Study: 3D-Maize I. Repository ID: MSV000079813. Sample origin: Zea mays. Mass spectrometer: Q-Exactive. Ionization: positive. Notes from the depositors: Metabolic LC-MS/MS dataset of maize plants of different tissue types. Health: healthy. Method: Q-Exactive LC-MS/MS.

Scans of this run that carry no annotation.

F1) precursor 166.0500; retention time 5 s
m/z 79.0555 4%; 84.0824 6%; 84.9609 4%; 93.0714 5%; 95.0509 7%; 110.0617 5%; 111.0936 8%; 121.1023 2%; 123.0455 4%; 125.0841 10%; 142.9690 31%; 143.9691 5%; 149.0255 4%; 166.0524 100%

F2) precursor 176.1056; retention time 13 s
m/z 82.0532 49%; 83.0617 16%; 87.0454 5%; 88.0230 15%; 94.0540 12%; 95.0619 23%; 108.0697 13%; 120.0567 5%; 134.0715 34%; 135.0329 5%; 135.0793 57%; 150.0550 100%; 161.0841 15%; 176.1056 70%

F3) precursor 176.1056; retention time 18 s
m/z 82.0532 43%; 83.0616 7%; 88.0232 14%; 94.0540 17%; 95.0618 13%; 108.0631 6%; 108.0699 22%; 122.0618 5%; 134.0730 57%; 135.0792 100%; 136.0643 9%; 150.0550 72%; 161.0838 7%; 176.1057 72%

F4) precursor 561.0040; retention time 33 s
m/z 161.0126 12%; 186.9913 66%; 205.0020 89%; 206.0083 6%; 212.9737 6%; 223.0129 8%; 230.9810 39%; 248.9916 100%; 249.9995 7%; 267.0027 8%; 342.9990 8%; 386.9869 35%; 404.9979 32%; 406.0076 6%

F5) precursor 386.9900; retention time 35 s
m/z 85.0298 7%; 127.0406 7%; 140.9875 9%; 155.0723 12%; 158.9965 14%; 161.0127 14%; 163.0413 33%; 168.9822 7%; 186.9914 94%; 205.0020 100%; 206.0084 9%; 230.9814 46%; 248.9917 87%; 249.9985 7%

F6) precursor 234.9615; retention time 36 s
m/z 113.9653 21%; 131.9751 13%; 146.0616 14%; 158.9987 46%; 173.0832 20%; 186.9942 95%; 188.9251 29%; 193.9331 45%; 205.0020 66%; 211.9410 55%; 212.9735 16%; 213.9256 24%; 213.9436 15%; 230.9811 100%

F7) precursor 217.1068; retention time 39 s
m/z 83.0505 14%; 86.0615 14%; 87.0446 36%; 111.0457 37%; 129.0564 20%; 130.0517 26%; 155.0703 97%; 158.0812 60%; 163.0411 16%; 172.9529 56%; 173.0813 45%; 190.9651 24%; 194.9437 27%; 217.1061 100%

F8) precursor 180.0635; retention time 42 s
m/z 111.9686 13%; 119.0508 9%; 123.0442 12%; 130.9833 6%; 135.0442 7%; 136.0393 79%; 136.0774 37%; 137.0614 7%; 145.0304 8%; 147.0460 7%; 163.0389 46%; 164.0341 100%; 165.0570 13%; 180.0634 18%

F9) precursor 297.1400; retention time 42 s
m/z 85.0298 5%; 101.0608 3%; 127.0402 3%; 130.9824 2%; 132.1021 100%; 133.1071 5%; 136.0636 80%; 139.0031 2%; 158.9785 4%; 177.0556 2%; 234.1162 3%; 243.0014 2%; 262.1107 2%; 297.1442 49%

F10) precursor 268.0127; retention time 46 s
m/z 113.9639 39%; 116.9679 15%; 130.9819 43%; 131.9741 22%; 155.0037 25%; 173.0122 60%; 186.9915 32%; 196.9956 14%; 201.0102 34%; 205.0023 23%; 219.0179 58%; 237.0280 15%; 244.9970 55%; 263.0073 100%

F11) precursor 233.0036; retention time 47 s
m/z 87.0447 100%; 88.0488 12%; 130.0881 11%; 158.9989 11%; 164.0361 9%; 171.0680 12%; 172.0970 37%; 173.0829 8%; 173.1023 8%; 188.0944 11%; 189.0161 12%; 193.9329 15%; 205.0051 8%; 211.9420 18%

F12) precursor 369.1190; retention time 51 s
m/z 93.9552 1%; 117.0352 2%; 138.0550 9%; 145.0285 33%; 146.0333 3%; 163.0402 3%; 166.0521 5%; 177.0547 100%; 178.0583 14%; 179.0364 2%; 186.8185 1%

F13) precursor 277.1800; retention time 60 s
m/z 86.0612 2%; 87.0455 57%; 88.0486 2%; 130.0876 2%; 149.0148 2%; 149.0254 9%; 158.0833 6%; 158.9984 2%; 164.0356 1%; 172.0968 100%; 173.0864 2%; 173.1004 12%; 213.9248 3%; 217.1091 2%

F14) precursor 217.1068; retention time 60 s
m/z 83.0507 15%; 87.0455 15%; 111.0443 38%; 129.0548 23%; 154.9437 13%; 155.0702 100%; 157.0282 14%; 158.0831 13%; 163.0412 44%; 172.9529 45%; 173.0834 45%; 190.9655 19%; 194.9433 64%; 217.1060 91%

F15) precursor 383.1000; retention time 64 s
m/z 156.1072 8%; 163.0399 11%; 185.0439 14%; 221.0448 8%; 233.9114 8%; 249.0642 8%; 383.0960 100%

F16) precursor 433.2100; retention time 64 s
m/z 83.0506 6%; 111.0457 13%; 127.0765 2%; 129.0560 3%; 137.0609 1%; 155.0702 100%; 156.0759 12%; 173.0807 19%; 217.1071 14%; 261.1358 2%; 345.1603 2%; 389.1796 9%; 397.2034 1%; 433.2064 35%

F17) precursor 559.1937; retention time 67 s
m/z 130.0390 1%; 146.0602 22%; 188.0706 100%; 189.0769 12%; 194.9805 2%; 196.0789 2%; 205.0974 27%; 206.1026 4%; 256.2068 2%

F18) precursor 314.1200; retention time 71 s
m/z 81.0669 7%; 81.0705 46%; 85.0299 40%; 97.0295 12%; 102.0926 8%; 109.0297 10%; 112.9379 6%; 127.0402 10%; 134.0183 6%; 149.0610 8%; 152.0708 100%; 194.0815 44%; 218.0846 7%; 260.0952 7%

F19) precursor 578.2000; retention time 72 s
m/z 146.0619 14%; 159.0934 4%; 188.0706 100%; 189.0759 14%; 193.1204 3%; 205.0970 23%; 207.0940 3%

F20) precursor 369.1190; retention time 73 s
m/z 117.0351 4%; 138.0569 1%; 145.0284 35%; 146.0331 3%; 163.0413 5%; 177.0546 100%; 178.0579 12%; 179.0368 1%

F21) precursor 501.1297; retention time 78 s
m/z 76.0227 16%; 76.0406 6%; 86.0068 5%; 104.0176 19%; 138.0565 22%; 143.0192 5%; 143.0291 31%; 162.0242 9%; 166.0520 10%; 171.0236 9%; 189.0330 100%; 261.0575 12%; 269.0632 9%; 387.4785 5%

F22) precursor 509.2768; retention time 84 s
m/z 104.1395 5%; 104.9928 5%; 112.1135 36%; 129.1404 53%; 278.2261 6%; 291.1205 5%; 307.0646 7%; 318.7744 6%; 364.1253 35%; 435.1956 24%; 492.9080 6%; 509.2743 100%

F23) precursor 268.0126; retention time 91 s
m/z 84.9603 100%; 102.9719 30%; 110.0251 5%; 120.9823 10%; 132.0822 6%; 170.8764 6%; 178.0521 6%; 225.9826 5%; 240.0202 8%; 268.0124 56%

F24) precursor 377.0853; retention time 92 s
m/z 85.0295 5%; 147.0443 31%; 166.0521 15%; 169.0153 4%; 169.0283 16%; 178.0518 8%; 179.0551 7%; 185.0239 5%; 194.0484 4%; 215.0563 16%; 231.0113 34%; 239.9048 4%; 352.7740 4%; 377.0844 100%

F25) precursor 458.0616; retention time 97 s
m/z 84.9612 10%; 98.9766 11%; 172.0984 10%; 177.0091 12%; 177.0569 21%; 226.0415 11%; 254.0341 90%; 270.0286 62%; 272.0441 96%; 288.0434 24%; 292.0180 11%; 294.0335 89%; 312.0386 100%; 313.0469 12%

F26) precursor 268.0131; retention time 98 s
m/z 84.9603 100%; 87.0452 3%; 102.9707 24%; 120.9827 14%; 194.0815 3%; 202.1086 9%; 224.0923 3%; 240.0208 6%; 246.7972 2%; 258.0322 11%; 268.0133 32%

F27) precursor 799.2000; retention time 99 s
m/z 163.0406 6%; 185.0422 64%; 191.0582 7%; 203.0545 8%; 209.9876 6%; 224.9742 7%; 231.0475 38%; 234.9931 6%; 239.9977 5%; 266.9859 8%; 291.9948 9%; 396.0956 18%; 426.1004 100%; 427.1126 20%

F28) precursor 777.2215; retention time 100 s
m/z 163.0407 4%; 166.0499 88%; 167.0546 7%; 177.0564 5%; 181.0398 10%; 194.0478 100%; 195.0520 10%; 196.0604 64%; 197.0667 4%; 212.0556 40%; 213.0600 4%; 224.0553 99%; 225.0625 9%; 242.0656 25%

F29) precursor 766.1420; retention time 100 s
m/z 163.0410 13%; 166.0499 26%; 185.0421 100%; 186.0472 6%; 194.0450 20%; 203.0527 21%; 212.0584 10%; 231.0129 19%; 231.0474 65%; 232.0540 5%; 393.0497 9%; 394.0810 5%; 396.0904 92%; 397.0940 21%

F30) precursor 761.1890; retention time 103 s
m/z 163.0390 57%; 166.0499 96%; 167.0536 12%; 177.0571 8%; 178.0525 16%; 185.0209 14%; 194.0447 100%; 195.0482 12%; 196.0611 8%; 208.0632 8%; 212.0552 74%; 213.0590 8%; 231.0111 77%; 393.0429 36%

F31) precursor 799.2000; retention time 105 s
m/z 166.0517 8%; 185.0421 63%; 191.0554 11%; 203.0524 14%; 209.9876 9%; 231.0475 33%; 255.9942 7%; 266.9868 9%; 291.9948 10%; 396.0916 18%; 426.1003 100%; 427.0261 7%; 427.1031 21%; 494.0352 8%

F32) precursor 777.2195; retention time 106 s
m/z 153.0565 4%; 166.0499 79%; 167.0535 8%; 177.0571 5%; 181.0371 12%; 194.0448 90%; 195.0517 8%; 196.0605 55%; 197.0644 7%; 212.0553 36%; 224.0349 5%; 224.0553 100%; 225.0593 11%; 242.0658 24%

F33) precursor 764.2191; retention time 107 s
m/z 85.0298 5%; 138.0568 5%; 166.0499 91%; 167.0531 9%; 177.0547 7%; 185.0421 48%; 194.0448 100%; 195.0487 8%; 203.0526 8%; 212.0553 72%; 213.0618 7%; 231.0474 27%; 396.0902 50%; 397.1006 6%

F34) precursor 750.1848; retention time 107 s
m/z 163.0406 5%; 166.0523 18%; 177.0576 8%; 178.0528 7%; 185.0421 99%; 194.0449 16%; 195.0511 6%; 203.0558 15%; 231.0475 67%; 377.0837 20%; 378.0933 6%; 380.1009 9%; 396.0899 100%; 397.0933 19%

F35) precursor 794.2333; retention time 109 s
m/z 145.0304 7%; 166.0523 19%; 177.0546 19%; 181.0395 14%; 185.0420 23%; 194.0449 20%; 196.0604 58%; 212.0551 11%; 224.0554 100%; 225.0592 16%; 231.0476 12%; 242.0657 52%; 426.1002 46%; 427.1128 7%

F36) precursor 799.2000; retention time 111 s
m/z 136.0406 7%; 166.0502 13%; 185.0421 69%; 191.0552 10%; 203.0533 10%; 209.9882 12%; 231.0512 35%; 239.9996 9%; 266.9872 14%; 291.9961 7%; 396.0913 17%; 426.1003 100%; 427.1047 24%; 494.0349 6%

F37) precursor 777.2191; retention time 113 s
m/z 137.0490 5%; 138.0566 5%; 166.0499 87%; 167.0533 10%; 178.0524 6%; 181.0368 11%; 194.0448 100%; 195.0484 9%; 196.0604 60%; 212.0553 35%; 224.0345 5%; 224.0552 96%; 225.0628 13%; 242.0658 22%

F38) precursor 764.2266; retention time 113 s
m/z 85.0298 4%; 110.0612 1%; 138.0564 3%; 166.0499 84%; 167.0535 8%; 185.0423 12%; 194.0196 3%; 194.0448 100%; 195.0483 9%; 212.0553 72%; 213.0621 7%; 231.0475 5%; 380.1021 3%; 396.0896 10%

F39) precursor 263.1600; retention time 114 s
m/z 86.0614 5%; 87.0456 14%; 135.0821 2%; 158.0812 100%; 159.0847 11%; 172.0971 19%; 175.0768 3%; 175.1144 2%; 178.0515 2%; 181.0521 2%; 196.0606 15%; 224.0586 8%; 247.1349 2%; 248.0589 4%

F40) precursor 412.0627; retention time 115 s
m/z 87.0452 10%; 166.0521 11%; 176.0346 30%; 176.0726 9%; 177.0575 38%; 178.0520 8%; 185.0447 100%; 186.0486 9%; 203.0550 8%; 249.0592 13%; 272.0469 10%; 294.0326 9%; 301.1457 14%; 395.0668 7%

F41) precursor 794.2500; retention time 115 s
m/z 137.0485 2%; 153.0559 4%; 166.0500 18%; 181.0395 11%; 194.0448 18%; 196.0604 59%; 197.0669 6%; 212.0551 12%; 224.0347 5%; 224.0553 100%; 225.0591 12%; 242.0657 58%; 243.0730 6%; 422.1149 5%

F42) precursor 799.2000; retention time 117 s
m/z 166.0525 9%; 185.0420 72%; 186.0485 6%; 191.0553 15%; 203.0530 18%; 209.9849 10%; 231.0475 44%; 239.9991 6%; 266.9825 10%; 396.0905 14%; 426.1005 100%; 427.0276 6%; 427.1034 23%; 494.0341 6%

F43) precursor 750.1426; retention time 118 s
m/z 147.0459 13%; 166.0500 49%; 167.0558 14%; 178.0500 23%; 185.0419 100%; 194.0450 43%; 195.0484 22%; 196.0630 13%; 203.0534 17%; 212.0552 13%; 231.0143 12%; 231.0474 65%; 396.0904 90%; 397.0949 16%

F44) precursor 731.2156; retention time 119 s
m/z 147.0460 2%; 150.0551 10%; 166.0499 15%; 167.0561 1%; 169.0258 2%; 178.0499 100%; 179.0533 11%; 194.0448 17%; 195.0486 2%; 196.0605 28%; 197.0640 4%; 212.0551 5%; 231.0110 4%; 377.0551 1%

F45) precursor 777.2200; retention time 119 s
m/z 153.0545 6%; 166.0500 84%; 167.0534 7%; 178.0498 15%; 181.0370 13%; 194.0449 93%; 195.0485 10%; 196.0605 65%; 197.0640 6%; 208.0604 14%; 212.0554 32%; 224.0554 100%; 225.0592 12%; 242.0659 26%

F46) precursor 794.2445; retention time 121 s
m/z 137.0473 3%; 153.0543 5%; 166.0498 17%; 167.0532 2%; 181.0370 10%; 194.0448 19%; 195.0490 2%; 196.0604 58%; 197.0637 7%; 212.0552 12%; 224.0553 100%; 225.0593 13%; 242.0657 47%; 243.0692 6%

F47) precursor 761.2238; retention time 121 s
m/z 150.0571 9%; 166.0498 24%; 178.0499 89%; 179.0533 10%; 180.0657 9%; 194.0448 28%; 196.0605 40%; 197.0643 5%; 208.0604 100%; 209.0639 12%; 212.0553 13%; 224.0555 19%; 226.0710 17%; 242.0694 4%

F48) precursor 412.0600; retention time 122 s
m/z 110.0719 2%; 166.0515 3%; 176.0343 25%; 185.0421 100%; 186.0484 11%; 254.0371 3%; 338.0891 3%

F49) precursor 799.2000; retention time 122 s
m/z 166.0499 3%; 185.0421 79%; 186.0455 7%; 191.0552 13%; 203.0526 18%; 209.9849 4%; 218.0421 3%; 231.0474 48%; 232.0508 4%; 266.9817 4%; 396.0900 14%; 397.0936 3%; 426.1004 100%; 427.1037 21%

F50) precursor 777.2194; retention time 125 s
m/z 123.0442 5%; 137.0473 5%; 153.0545 5%; 166.0499 86%; 167.0535 8%; 181.0368 13%; 194.0448 100%; 195.0483 11%; 196.0605 58%; 197.0639 7%; 212.0553 37%; 224.0553 93%; 225.0591 12%; 242.0658 22%

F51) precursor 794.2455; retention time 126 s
m/z 153.0561 4%; 166.0524 20%; 177.0572 9%; 181.0395 9%; 194.0448 21%; 196.0605 62%; 197.0663 9%; 199.0391 4%; 209.0836 4%; 212.0585 10%; 224.0553 100%; 225.0614 9%; 242.0659 49%; 243.0724 4%

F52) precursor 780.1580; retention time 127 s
m/z 145.0295 3%; 177.0573 16%; 185.0421 100%; 186.0480 4%; 199.0396 15%; 203.0556 14%; 231.0148 3%; 231.0477 61%; 396.0902 83%; 397.0947 18%; 407.0620 5%; 408.0977 4%; 426.1075 5%; 601.7662 3%

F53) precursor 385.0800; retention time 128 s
m/z 89.0392 3%; 117.0338 8%; 145.0285 44%; 146.0338 6%; 149.0617 4%; 150.0557 1%; 163.0406 2%; 177.0546 100%; 178.0612 11%

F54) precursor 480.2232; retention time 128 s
m/z 93.0351 8%; 106.0427 5%; 121.0652 12%; 125.0615 5%; 149.0619 34%; 151.0776 4%; 153.0914 11%; 172.0993 4%; 177.0547 41%; 178.0609 5%; 181.0887 22%; 209.0809 100%; 210.0845 14%; 383.1548 4%

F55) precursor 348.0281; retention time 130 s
m/z 151.9795 16%; 181.9899 43%; 200.0036 10%; 209.9848 100%; 210.9910 11%; 212.0007 21%; 212.9851 13%; 221.9886 14%; 237.9796 18%; 239.9959 40%; 255.9901 50%; 265.9746 27%; 307.0010 16%; 325.0108 12%

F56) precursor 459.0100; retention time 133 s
m/z 151.9814 22%; 166.0525 14%; 181.9926 33%; 194.0446 47%; 200.0022 10%; 209.9848 100%; 210.9895 11%; 212.0036 20%; 221.9885 14%; 224.0573 8%; 239.9987 31%; 255.9904 33%; 266.9815 26%; 375.0356 21%

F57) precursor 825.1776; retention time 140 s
m/z 169.0493 7%; 213.0371 100%; 214.0424 6%; 231.0508 23%; 259.0430 70%; 296.0643 7%; 424.0856 78%; 425.0955 15%; 454.1013 5%; 493.6799 5%; 719.7114 5%; 740.9012 4%; 748.3334 4%; 820.6868 4%

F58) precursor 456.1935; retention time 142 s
m/z 172.0995 2%; 194.0481 2%; 239.0889 100%; 240.0687 1%; 240.0923 25%; 241.0941 4%; 456.1923 7%

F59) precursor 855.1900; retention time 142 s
m/z 169.0490 6%; 185.0449 7%; 191.0554 22%; 213.0371 95%; 231.0512 26%; 249.9803 25%; 259.0425 38%; 260.0495 4%; 308.9958 5%; 310.0042 7%; 424.0932 15%; 437.0964 5%; 454.0954 100%; 455.1013 24%

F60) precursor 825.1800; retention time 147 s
m/z 169.0494 12%; 213.0369 100%; 214.0420 5%; 216.0289 3%; 231.0477 26%; 259.0424 56%; 260.0481 3%; 296.0653 9%; 312.0430 2%; 407.0882 4%; 408.0941 4%; 424.0852 88%; 425.0882 17%; 429.0632 3%

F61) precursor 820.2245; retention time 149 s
m/z 109.0286 2%; 110.0604 2%; 127.0391 3%; 138.0567 1%; 166.0499 25%; 167.0533 2%; 194.0448 100%; 195.0483 10%; 212.0553 24%; 213.0619 3%; 402.1017 2%

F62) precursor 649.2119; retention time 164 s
m/z 78.0241 3%; 95.0117 4%; 176.9479 3%; 187.8730 3%; 213.0388 4%; 215.0706 7%; 231.0492 8%; 232.0707 48%; 233.0806 14%; 287.0585 5%; 411.1504 17%; 649.2116 100%

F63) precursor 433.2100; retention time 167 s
m/z 83.0507 5%; 111.0443 14%; 127.0774 5%; 129.0556 3%; 155.0703 100%; 156.0737 10%; 166.0502 14%; 173.0812 20%; 202.1097 2%; 217.1072 15%; 271.0603 15%; 272.0670 4%; 389.1890 7%; 433.2061 37%

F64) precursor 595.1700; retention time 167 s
m/z 85.0290 34%; 189.0939 11%; 287.0546 100%; 288.0586 15%; 299.0550 43%; 329.0660 16%; 367.0811 21%; 395.0761 45%; 396.0797 12%; 413.0867 59%; 414.0904 12%; 431.0968 46%; 432.1003 11%; 449.1169 15%

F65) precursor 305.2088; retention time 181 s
m/z 81.0710 2%; 83.0502 3%; 87.0450 5%; 90.9781 2%; 101.0601 62%; 123.1180 3%; 166.0514 2%; 177.0093 2%; 178.0884 7%; 186.1125 100%; 187.1159 13%; 191.0255 2%; 200.1312 7%; 290.1218 3%

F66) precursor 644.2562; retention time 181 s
m/z 85.0296 6%; 93.0348 7%; 121.0662 16%; 149.0619 29%; 153.0923 4%; 167.0726 4%; 177.0573 21%; 181.0885 27%; 191.0732 15%; 193.0888 17%; 209.0809 100%; 210.0866 8%; 237.0757 50%; 238.0820 7%

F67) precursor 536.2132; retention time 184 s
m/z 121.0666 8%; 131.0510 7%; 148.0520 13%; 149.0599 22%; 162.0332 6%; 163.0394 12%; 177.0547 22%; 181.0884 6%; 191.0703 25%; 209.0812 19%; 237.0534 5%; 237.0757 100%; 238.0838 16%; 302.1070 7%

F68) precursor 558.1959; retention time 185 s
m/z 155.0353 9%; 161.0622 25%; 207.0912 8%; 220.1008 33%; 252.1231 83%; 253.1278 15%; 258.1148 31%; 268.1217 21%; 286.1089 28%; 298.1288 100%; 299.1366 23%; 424.1775 8%; 512.1989 20%; 558.2018 9%

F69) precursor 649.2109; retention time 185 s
m/z 105.0714 13%; 127.0405 3%; 133.0668 26%; 161.0620 100%; 162.0652 11%; 177.0578 3%; 191.0730 12%; 193.0890 47%; 209.0834 5%; 215.0703 9%; 287.0548 17%; 411.1339 3%; 603.2151 13%; 604.2144 4%

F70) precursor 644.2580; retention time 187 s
m/z 121.0662 10%; 148.0536 6%; 149.0597 37%; 152.0727 27%; 153.0929 7%; 177.0574 39%; 181.0882 29%; 191.0717 7%; 209.0808 100%; 210.0875 16%; 237.0800 44%; 271.2595 4%; 434.4407 5%

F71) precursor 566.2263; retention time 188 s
m/z 137.0616 57%; 161.0620 63%; 175.0764 5%; 199.0780 22%; 231.0854 6%; 237.0777 6%; 259.0779 10%; 260.0858 7%; 263.1093 14%; 291.1014 100%; 292.1107 32%; 323.1272 51%; 324.1354 8%; 563.8550 5%

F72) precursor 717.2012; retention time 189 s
m/z 118.9076 2%; 147.0455 2%; 152.0424 2%; 181.0518 2%; 315.0571 8%; 316.0614 3%; 329.0720 7%; 331.0448 5%; 331.0810 100%; 332.0846 17%; 453.2718 2%; 527.1605 3%; 555.1486 13%

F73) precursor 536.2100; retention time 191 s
m/z 85.0296 13%; 131.0502 6%; 137.0599 35%; 148.0535 17%; 149.0616 20%; 157.0666 11%; 162.0332 6%; 163.0779 13%; 175.0781 12%; 177.0571 21%; 189.0912 46%; 191.0703 33%; 237.0758 100%; 238.0805 26%

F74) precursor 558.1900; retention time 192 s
m/z 127.0409 7%; 147.0820 8%; 155.0360 32%; 161.0615 12%; 220.1007 35%; 252.1234 100%; 253.1301 10%; 258.1099 45%; 298.1295 53%; 331.0841 19%; 332.0908 6%; 424.1780 7%; 512.1967 10%; 513.1973 8%

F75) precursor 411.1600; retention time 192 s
m/z 81.0708 7%; 87.0458 4%; 88.9292 4%; 123.1186 4%; 150.9054 4%; 202.1088 6%; 274.7426 4%; 286.3494 4%; 310.9008 4%; 393.1560 11%; 411.1612 100%

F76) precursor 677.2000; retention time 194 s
m/z 105.0709 9%; 133.0667 31%; 134.0694 7%; 161.0598 100%; 162.0648 8%; 191.0730 20%; 193.0890 45%; 194.0919 8%; 215.0695 6%; 249.0740 5%; 301.0559 5%; 358.7799 5%; 547.4347 5%; 631.2065 9%

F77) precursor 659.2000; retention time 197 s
m/z 149.0990 2%; 151.0389 16%; 250.8770 2%; 313.0936 2%; 315.0530 2%; 316.0566 2%; 329.0724 7%; 331.0811 100%; 332.0845 19%; 339.9290 2%; 391.9445 2%; 469.4379 2%; 497.1436 15%; 498.1530 4%

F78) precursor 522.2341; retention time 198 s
m/z 121.0664 7%; 131.0491 5%; 148.0517 10%; 149.0600 18%; 162.0312 7%; 163.0777 5%; 177.0572 16%; 181.0886 7%; 191.0703 25%; 192.0791 6%; 209.0841 15%; 237.0756 100%; 238.0791 16%; 332.0905 4%

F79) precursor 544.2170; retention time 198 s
m/z 181.0863 9%; 195.1043 7%; 220.1000 6%; 221.1079 11%; 235.1203 14%; 254.1429 39%; 255.1460 7%; 266.1395 13%; 284.1194 5%; 284.1490 100%; 285.1528 18%; 498.2115 23%; 499.2218 6%; 544.2197 6%

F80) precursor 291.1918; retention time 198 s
m/z 81.0714 12%; 84.0817 3%; 86.0611 5%; 87.0455 68%; 101.0613 43%; 121.1031 3%; 123.1184 17%; 143.0962 12%; 145.0512 4%; 172.0968 100%; 173.1014 7%; 186.1154 77%; 187.1186 4%; 202.1103 15%

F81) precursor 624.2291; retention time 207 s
m/z 81.0346 24%; 85.0291 100%; 87.0092 25%; 97.0298 50%; 99.0455 13%; 105.0200 40%; 109.0300 49%; 127.0408 95%; 137.0600 69%; 145.0515 42%; 159.0311 46%; 163.0769 13%; 175.0775 25%; 189.0912 78%

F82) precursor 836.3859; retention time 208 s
m/z 168.0860 16%; 231.0461 6%; 270.1045 7%; 275.2030 8%; 356.1889 29%; 458.2147 17%; 459.2190 11%; 509.2733 5%; 527.2790 100%; 528.2819 31%; 599.3052 11%; 656.3333 15%; 674.3315 27%; 675.3394 9%

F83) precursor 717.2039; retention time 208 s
m/z 83.0870 1%; 207.0663 1%; 241.0522 2%; 270.0534 1%; 315.0557 7%; 316.0605 4%; 329.0660 13%; 331.0452 5%; 331.0811 100%; 332.0848 22%; 527.1672 6%; 528.1636 2%; 555.1497 12%; 556.1608 4%

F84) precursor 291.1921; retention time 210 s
m/z 81.0711 5%; 84.0454 5%; 86.0613 5%; 87.0455 72%; 101.0602 48%; 123.1185 13%; 143.0962 12%; 167.1087 4%; 172.0993 100%; 173.1018 6%; 186.1125 75%; 187.1177 5%; 202.1102 12%; 247.1368 4%

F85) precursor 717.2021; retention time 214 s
m/z 93.0278 2%; 129.0357 3%; 151.0410 3%; 153.0816 2%; 233.9391 2%; 241.0535 3%; 315.0541 3%; 316.0617 3%; 329.0717 13%; 330.0745 3%; 331.0812 100%; 332.0846 24%; 555.1485 18%; 556.1564 7%

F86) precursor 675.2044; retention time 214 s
m/z 105.0706 3%; 133.0664 4%; 161.0624 15%; 191.0720 6%; 193.0875 4%; 270.0561 3%; 315.0548 13%; 328.1350 6%; 329.0702 10%; 331.0812 100%; 332.0903 18%; 345.3057 3%; 398.1005 3%; 607.3312 3%

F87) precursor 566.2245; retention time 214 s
m/z 81.0344 7%; 85.0297 25%; 89.0245 8%; 97.0296 9%; 99.0456 12%; 108.0459 9%; 109.0301 38%; 127.0391 43%; 137.0598 74%; 157.0667 13%; 173.0468 9%; 175.0775 24%; 189.0911 100%; 190.0974 13%

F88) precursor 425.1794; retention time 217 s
m/z 81.0711 6%; 90.9780 9%; 123.1182 7%; 160.9193 6%; 161.0614 9%; 202.1104 13%; 243.0506 10%; 245.0645 8%; 287.0369 100%; 288.0440 8%; 289.0523 92%; 290.0590 6%; 309.7396 6%; 425.1785 77%

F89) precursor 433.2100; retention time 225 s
m/z 83.0506 9%; 111.0458 15%; 123.1184 6%; 127.0770 6%; 129.0564 5%; 151.1132 2%; 155.0703 100%; 156.0761 9%; 173.0811 20%; 202.1095 2%; 217.1073 17%; 389.1804 7%; 390.1917 2%; 433.2067 40%

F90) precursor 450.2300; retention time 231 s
m/z 78.0902 4%; 99.9453 5%; 111.0453 8%; 123.1182 9%; 143.0951 5%; 155.0724 100%; 156.0752 6%; 173.0828 20%; 202.1111 7%; 217.1105 21%; 433.2065 78%; 434.2162 22%

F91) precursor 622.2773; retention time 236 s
m/z 167.0447 5%; 177.0660 5%; 221.0565 5%; 251.0676 5%; 278.0779 7%; 335.9675 5%; 347.1725 5%; 349.1815 26%; 493.1670 9%; 493.2337 88%; 494.2389 31%; 495.2464 6%; 577.2607 5%; 622.2752 100%
